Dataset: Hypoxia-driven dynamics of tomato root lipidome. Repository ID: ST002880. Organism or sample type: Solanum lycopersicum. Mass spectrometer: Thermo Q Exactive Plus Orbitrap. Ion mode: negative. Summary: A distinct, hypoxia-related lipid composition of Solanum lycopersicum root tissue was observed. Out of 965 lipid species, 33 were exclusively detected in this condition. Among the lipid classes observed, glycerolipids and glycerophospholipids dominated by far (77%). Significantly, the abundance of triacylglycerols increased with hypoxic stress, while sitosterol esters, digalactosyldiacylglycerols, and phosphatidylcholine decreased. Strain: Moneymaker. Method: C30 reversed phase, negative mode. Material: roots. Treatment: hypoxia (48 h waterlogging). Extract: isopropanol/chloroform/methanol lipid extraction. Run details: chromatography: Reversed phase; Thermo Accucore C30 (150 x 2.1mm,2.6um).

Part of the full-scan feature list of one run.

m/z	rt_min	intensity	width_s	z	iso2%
287.186	1.17	6.4e4	10	-	-
361.133	1.17	6.3e4	10	-	-
333.192	1.17	5.9e4	6	-	-
122.897	1.20	3.1e5	6	-	-
239.067	1.20	2.1e5	18	-	-
288.031	1.20	9.8e4	10	-	-
363.202	1.20	7.4e4	5	-	-
215.165	1.20	7.0e4	21	-	-
199.804	1.23	5.4e5	5	-	-
255.160	1.23	5.0e5	18	1	-
155.864	1.23	4.6e5	6	-	-
369.153	1.23	4.2e5	16	-	-
132.899	1.23	3.8e5	10	-	-
169.862	1.23	2.8e5	8	-	-
137.890	1.23	2.8e5	10	-	-
179.891	1.23	2.4e5	11	-	-
319.817	1.23	1.9e5	6	-	-
321.814	1.23	1.9e5	5	-	-
171.860	1.23	1.8e5	8	-	-
179.881	1.23	1.7e5	14	-	-
291.137	1.23	1.2e5	5	-	-
150.888	1.23	1.1e5	11	-	-
428.069	1.23	1.0e5	11	-	-
212.849	1.23	8.6e4	11	-	-
157.862	1.23	8.6e4	6	-	-
154.868	1.23	8.4e4	8	-	-
194.853	1.23	6.8e4	8	-	-
181.888	1.23	6.2e4	10	-	-
430.163	1.25	5.6e5	6	1	26
234.819	1.25	3.4e5	10	-	-
293.870	1.25	2.9e5	21	1	38
660.342	1.25	2.1e5	21	-	-
237.149	1.25	1.8e5	18	-	-
530.089	1.25	1.6e5	6	-	-
334.165	1.25	1.5e5	25	-	-
277.874	1.25	1.4e5	13	-	-
236.817	1.25	1.2e5	8	-	-
132.867	1.25	1.1e5	6	-	-
163.896	1.25	1.1e5	21	-	-
169.833	1.25	9.9e4	6	-	-
235.819	1.25	8.3e4	6	-	-
293.139	1.25	7.8e4	21	-	-
170.832	1.25	7.3e4	8	-	-
135.901	1.25	7.2e4	8	-	-
688.370	1.25	7.0e4	8	-	-
269.789	1.25	7.0e4	6	-	-
138.889	1.25	6.7e4	6	-	-
253.794	1.25	6.1e4	6	-	-
279.872	1.28	6.5e4	11	-	-
539.109	1.28	5.9e4	20	-	-
394.079	1.31	5.0e5	14	1	-
144.916	1.31	7.5e4	16	-	-
509.164	1.31	6.5e4	11	-	-
350.046	1.33	2.1e5	16	1	-
305.048	1.33	1.3e5	16	-	-
115.915	1.33	1.0e5	13	-	-
158.990	1.33	6.7e4	50	-	-
216.853	1.36	5.4e5	44	-	-
302.046	1.36	4.1e5	17	1	-
257.048	1.36	4.0e5	18	-	-
217.853	1.36	1.2e5	39	-	-
359.207	1.36	8.2e4	28	-	-
148.938	1.36	6.1e4	26	-	-
144.928	1.39	1.3e5	29	-	-
299.776	1.39	1.0e5	24	-	-
315.771	1.39	7.9e4	24	1	-
258.057	1.39	6.3e4	14	-	-
315.254	1.44	9.7e4	29	-	-
117.918	1.47	4.6e5	16	-	-
130.928	1.47	3.0e5	8	-	-
113.987	1.47	2.6e5	46	-	-
353.200	1.47	1.2e5	13	-	-
198.864	1.47	1.1e5	162	-	-
563.318	1.47	6.0e4	29	-	-
371.885	1.47	5.9e4	26	-	-
134.920	1.49	1.7e5	49	-	-
160.917	1.53	2.5e5	14	-	-
540.117	1.53	1.2e5	24	-	-
115.960	1.53	1.1e5	23	-	-
116.924	1.53	9.6e4	15	-	-
144.980	1.53	9.5e4	16	-	-
128.034	1.53	6.4e4	15	-	-
100.924	1.56	5.2e5	29	-	-
160.934	1.56	2.3e5	33	-	-
144.916	1.56	1.3e5	19	-	-
214.859	1.56	7.4e4	15	-	-
277.144	1.56	6.5e4	21	-	-
101.940	1.59	2.5e5	162	-	-
274.896	1.59	1.0e5	26	-	-
115.915	1.61	1.6e5	21	-	-
115.878	1.61	1.6e5	21	-	-
415.881	1.61	8.6e4	22	-	-
417.875	1.63	4.3e5	25	-	-
562.315	1.63	2.0e5	29	-	-
144.867	1.63	1.4e5	20	-	-
215.845	1.63	1.3e5	36	-	-
351.090	1.63	1.3e5	21	-	-
235.926	1.63	1.2e5	209	-	-
295.228	1.63	9.6e4	27	-	-
419.875	1.63	6.9e4	22	-	-
233.154	1.66	5.1e5	22	1	-
201.858	1.66	2.4e5	139	-	-
271.064	1.66	1.9e5	16	-	-
316.062	1.66	1.8e5	16	1	-
115.923	1.66	1.3e5	25	-	-
182.988	1.66	1.1e5	103	-	-
249.149	1.66	7.8e4	24	-	-
335.912	1.66	7.5e4	16	1	-
311.169	1.68	4.6e5	34	1	-
130.928	1.68	4.3e5	37	-	-
325.184	1.68	3.6e5	35	1	7
146.926	1.68	2.6e5	128	-	-
474.262	1.68	2.6e5	16	1	-
102.930	1.68	2.1e5	32	-	-
144.978	1.68	1.5e5	13	1	-
144.928	1.68	1.5e5	20	-	-
380.093	1.68	1.1e5	18	-	-
119.923	1.68	9.7e4	44	-	-
146.938	1.68	8.4e4	64	-	-
151.988	1.68	7.2e4	47	-	-
194.035	1.68	6.5e4	31	-	-
202.857	1.68	6.1e4	35	-	-
131.914	1.70	4.7e5	39	-	-
128.927	1.70	9.9e4	37	-	-
115.915	1.74	1.8e5	18	-	-
144.916	1.74	1.6e5	28	-	-
158.911	1.74	7.5e4	26	-	-
115.925	1.74	6.5e4	61	-	-
134.920	1.75	2.5e5	24	-	-
260.899	1.75	1.9e5	63	-	-
158.967	1.75	1.3e5	29	-	-
160.917	1.77	3.2e5	19	-	-
256.906	1.77	2.9e5	84	-	-
115.924	1.77	1.9e5	44	-	-
101.923	1.77	1.4e5	56	-	-
158.981	1.77	1.3e5	26	-	-
159.039	1.77	1.1e5	21	-	-
113.023	1.77	1.0e5	24	-	-
116.931	1.77	7.9e4	19	-	-
112.980	1.77	7.2e4	21	-	-
116.922	1.77	6.4e4	25	-	-
132.971	1.77	6.0e4	28	-	-
291.160	1.79	1.7e5	22	1	-
191.919	1.79	7.8e4	39	-	-
188.949	1.79	6.1e4	17	-	-
144.865	1.80	1.3e5	21	1	-
118.931	1.80	1.2e5	27	-	-
116.923	1.80	1.0e5	5	-	-
158.969	1.80	1.0e5	26	-	-
221.154	1.81	2.4e5	19	-	-
293.212	1.81	1.2e5	25	1	-
115.915	1.83	1.6e5	15	-	-
115.960	1.83	1.1e5	9	-	-
144.980	1.83	1.0e5	10	-	-
421.226	1.85	8.8e4	13	1	-
134.893	1.86	5.2e5	6	-	-
144.928	1.86	1.5e5	160	-	-
187.926	1.86	1.2e5	138	-	-
100.924	1.88	4.2e5	7	-	-
190.920	1.88	2.6e5	208	-	-
144.917	1.88	1.1e5	6	-	-
117.918	1.92	5.4e5	11	-	-
415.881	1.96	1.1e5	47	-	-
112.980	2.01	5.8e4	21	-	-
144.916	2.02	1.1e5	14	-	-
299.776	2.02	1.0e5	48	-	-
201.849	2.02	6.1e4	103	-	-
117.935	2.04	5.3e5	10	-	-
305.215	2.04	4.2e5	23	1	-
100.924	2.04	3.8e5	7	-	-
401.881	2.05	8.1e4	20	1	-
117.918	2.08	4.8e5	4	-	-
115.879	2.08	1.4e5	46	-	-
115.916	2.08	1.1e5	15	-	-
526.315	2.08	9.9e4	26	-	-
100.924	2.11	4.0e5	14	-	-
197.856	2.11	1.2e5	108	-	-
337.205	2.11	6.1e4	9	-	-
117.918	2.14	4.1e5	5	-	-
438.262	2.15	9.2e4	17	1	-
250.145	2.16	1.4e5	21	-	-
144.917	2.16	1.2e5	22	-	-
115.915	2.16	1.2e5	22	-	-
144.979	2.19	1.1e5	7	-	-
301.904	2.20	1.3e5	197	-	-
193.930	2.22	6.8e4	64	-	-
335.912	2.23	1.3e5	38	-	-
148.918	2.24	1.4e5	340	-	-
116.931	2.24	5.9e4	12	-	-
383.186	2.25	2.6e5	30	-	-
213.910	2.27	1.8e5	168	-	-
115.915	2.27	1.0e5	9	-	-
571.288	2.27	6.3e4	13	-	-
384.190	2.29	6.7e4	31	-	-
117.918	2.33	4.6e5	4	-	-
116.924	2.33	6.5e4	25	-	-
100.924	2.34	3.3e5	4	-	-
115.960	2.37	1.2e5	8	-	-
144.979	2.37	1.0e5	11	-	-
251.041	2.40	9.4e4	4	-	-
148.938	2.40	8.0e4	131	-	-
295.867	2.40	5.9e4	29	-	-
100.924	2.42	3.5e5	7	-	-
101.923	2.42	1.2e5	23	-	-
319.231	2.46	1.7e5	22	-	-
244.848	2.46	1.7e5	53	-	-
144.917	2.48	1.3e5	14	-	-
115.915	2.48	1.3e5	9	-	-
115.879	2.48	1.0e5	19	-	-
144.866	2.48	9.8e4	10	-	-
112.980	2.48	6.0e4	9	-	-
131.914	2.49	3.4e5	14	-	-
264.160	2.49	7.6e4	20	1	-
214.909	2.49	5.8e4	101	-	-
305.896	2.51	7.6e4	106	-	-
483.273	2.51	6.3e4	20	-	-
100.924	2.52	3.7e5	3	-	-
339.200	2.52	2.2e5	17	1	-
115.915	2.52	1.2e5	11	-	-
117.935	2.54	5.5e5	14	-	-
117.918	2.54	4.7e5	4	-	-
144.917	2.54	1.2e5	24	-	-
115.959	2.54	1.1e5	19	-	-
144.978	2.54	1.1e5	18	-	-
337.205	2.55	8.2e4	9	-	-
117.918	2.58	4.3e5	6	-	-
344.093	2.59	1.4e5	20	-	-
299.095	2.59	1.0e5	19	-	-
131.914	2.61	3.6e5	14	-	-
115.961	2.63	8.0e4	5	-	-
144.980	2.63	7.6e4	6	-	-
134.894	2.64	3.9e5	4	-	-
100.924	2.66	3.5e5	11	-	-
542.336	2.67	6.6e4	18	-	-
117.918	2.72	4.5e5	4	-	-
173.925	2.72	4.1e5	103	1	-
115.915	2.72	1.1e5	16	-	-
566.346	2.73	1.3e5	29	1	-
241.913	2.73	6.6e4	64	-	-
115.915	2.76	1.1e5	11	-	-
144.867	2.76	8.9e4	8	-	-
114.933	2.82	4.1e5	65	-	-
131.914	2.82	3.4e5	9	-	-
130.928	2.82	2.9e5	74	-	-
147.920	2.82	1.6e5	157	-	-
115.915	2.82	1.3e5	9	-	-
144.917	2.82	1.2e5	24	-	-
478.294	2.82	7.1e4	11	1	-
112.980	2.82	6.1e4	14	-	-
117.918	2.84	5.0e5	26	-	-
101.932	2.84	4.7e5	40	-	-
134.920	2.84	1.9e5	51	-	-
118.931	2.84	7.9e4	65	-	-
193.931	2.84	5.8e4	6	-	-
113.023	2.87	8.4e4	8	-	-
575.396	2.91	9.5e4	28	-	-
115.878	2.92	9.7e4	20	-	-
287.903	2.92	9.1e4	79	-	-
226.978	2.95	1.5e5	47	-	-
115.915	2.95	1.1e5	13	-	-
144.916	2.97	1.2e5	27	-	-
572.384	2.97	1.2e5	26	-	-
115.961	2.98	7.6e4	7	-	-
228.853	3.00	7.9e4	114	-	-
116.924	3.00	6.7e4	27	-	-
190.927	3.05	1.9e5	140	-	-
200.851	3.07	2.3e5	117	-	-
484.331	3.07	2.0e5	12	-	-
144.917	3.07	1.2e5	5	-	-
115.960	3.09	8.2e4	5	-	-
144.980	3.09	8.0e4	6	-	-
295.228	3.10	1.6e5	20	-	-
115.880	3.10	8.1e4	7	-	-
144.867	3.10	7.6e4	6	-	-
134.921	3.12	1.5e5	39	-	-
115.915	3.12	1.0e5	10	-	-
321.210	3.14	5.0e5	11	1	-
213.918	3.14	1.2e5	95	-	-
371.886	3.14	1.2e5	32	-	-
115.878	3.15	9.6e4	16	-	-
144.865	3.15	8.8e4	13	-	-
117.918	3.16	4.0e5	5	-	-
131.914	3.20	3.4e5	14	-	-
555.349	3.20	1.3e5	10	1	-
221.182	3.20	1.2e5	17	-	-
115.915	3.20	1.0e5	15	-	-
266.184	3.20	9.4e4	16	-	-
144.980	3.24	6.0e4	3	-	-
265.181	3.24	5.7e5	16	-	-
554.346	3.24	3.8e5	15	-	-
257.908	3.27	4.3e5	96	-	-
144.978	3.27	9.4e4	5	-	-
113.023	3.27	8.0e4	8	-	-
117.918	3.28	4.1e5	14	-	-
100.924	3.28	3.7e5	4	-	-
279.072	3.28	3.4e5	4	1	-
293.870	3.28	1.9e5	30	1	-
179.891	3.28	1.5e5	18	-	-
144.916	3.28	1.0e5	19	-	-
251.041	3.28	9.3e4	4	-	-
289.846	3.28	8.3e4	37	-	-
467.297	3.28	8.1e4	26	-	-
163.896	3.28	7.7e4	25	-	-
363.943	3.29	5.9e4	27	-	-
116.924	3.29	5.9e4	25	-	-
295.867	3.33	6.0e4	27	-	-
144.980	3.38	6.8e4	6	-	-
466.294	3.39	3.5e5	24	-	-
130.928	3.39	2.1e5	3	-	-
144.866	3.40	9.3e4	25	-	-
115.959	3.42	8.4e4	3	-	-
557.358	3.44	6.4e4	24	1	-
131.914	3.46	3.3e5	12	-	-
130.928	3.46	2.3e5	5	-	-
144.867	3.46	8.4e4	3	-	-
144.916	3.48	1.1e5	25	-	-
115.915	3.48	9.6e4	13	-	-
193.931	3.49	6.3e4	7	-	-
114.933	3.53	3.7e5	169	-	-
113.023	3.53	1.0e5	9	-	-
112.980	3.56	6.4e4	8	-	-
112.945	3.56	6.4e4	11	-	-
115.915	3.57	9.8e4	12	-	-
117.918	3.59	4.3e5	27	-	-
130.928	3.59	2.4e5	18	-	-
112.980	3.59	6.6e4	8	-	-
115.924	3.61	9.9e4	3	-	-
117.935	3.64	5.2e5	6	-	-
438.135	3.65	5.9e4	8	1	-
136.890	3.66	2.0e5	29	-	-
134.921	3.68	1.4e5	7	-	-
116.924	3.68	6.9e4	43	-	-
115.915	3.69	1.0e5	6	-	-
112.980	3.69	6.7e4	12	-	-
115.959	3.70	9.6e4	6	-	-
144.978	3.70	8.7e4	6	-	-
144.867	3.76	7.4e4	9	-	-
134.893	3.76	3.5e5	2	-	-
100.924	3.76	3.4e5	8	-	-
115.878	3.76	8.6e4	5	-	-
112.946	3.76	6.3e4	8	-	-
101.932	3.77	3.6e5	12	-	-
115.880	3.78	6.6e4	10	-	-
100.924	3.80	3.0e5	3	-	-
115.915	3.80	8.9e4	11	-	-
377.142	3.81	3.5e5	22	1	-
160.978	3.81	9.6e4	32	-	-
537.119	3.81	7.1e4	13	-	-
226.978	3.82	3.0e5	23	-	-
131.914	3.82	3.0e5	17	-	-
113.023	3.82	1.1e5	6	-	-
144.917	3.82	1.0e5	34	-	-
144.917	3.82	8.4e4	5	-	-
112.980	3.82	7.6e4	16	-	-
158.968	3.82	5.9e4	14	-	-
130.928	3.84	2.5e5	38	-	-
536.117	3.84	1.4e5	15	-	-
115.915	3.84	9.5e4	9	-	-
112.981	3.84	6.8e4	7	-	-
277.217	3.84	5.9e4	13	-	-
271.228	3.86	5.0e5	23	1	-
117.935	3.90	4.3e5	7	-	-
134.893	3.91	4.7e5	12	-	-
131.914	3.92	3.7e5	5	-	-
101.923	3.92	1.0e5	128	-	-
115.959	3.92	9.5e4	14	1	-
144.978	3.92	9.2e4	14	-	-
113.023	3.92	7.2e4	4	-	-
100.924	3.93	3.3e5	7	-	-
115.915	3.93	9.1e4	8	-	-
148.938	3.93	7.1e4	100	-	-
101.932	3.95	3.4e5	4	-	-
144.867	3.95	7.1e4	6	-	-
117.935	3.96	5.5e5	8	-	-
134.921	3.96	1.5e5	32	-	-
115.880	3.96	7.9e4	6	-	-
118.931	3.98	6.4e4	36	-	-
737.397	4.01	8.2e4	14	-	-
279.072	4.06	2.6e5	5	-	-
131.034	4.06	1.6e5	16	-	-
100.924	4.07	3.6e5	6	-	-
131.914	4.07	3.0e5	8	-	-
118.923	4.11	5.6e5	6	-	-
372.125	4.11	1.5e5	10	1	-
115.915	4.11	1.0e5	14	-	-
101.932	4.11	3.7e5	26	-	-
144.916	4.11	1.0e5	20	-	-
115.879	4.11	9.5e4	3	-	-
144.865	4.11	8.6e4	3	-	-
128.927	4.11	7.3e4	117	-	-
327.127	4.11	7.2e4	12	-	-
112.945	4.11	6.2e4	5	-	-
221.081	4.11	6.2e4	3	-	-
115.915	4.15	8.3e4	7	-	-
113.925	4.16	5.2e5	4	-	-
144.979	4.16	8.6e4	7	-	-
134.893	4.17	5.5e5	6	-	-
144.917	4.18	9.9e4	9	-	-
100.924	4.21	3.2e5	5	-	-
117.935	4.21	5.5e5	17	-	-
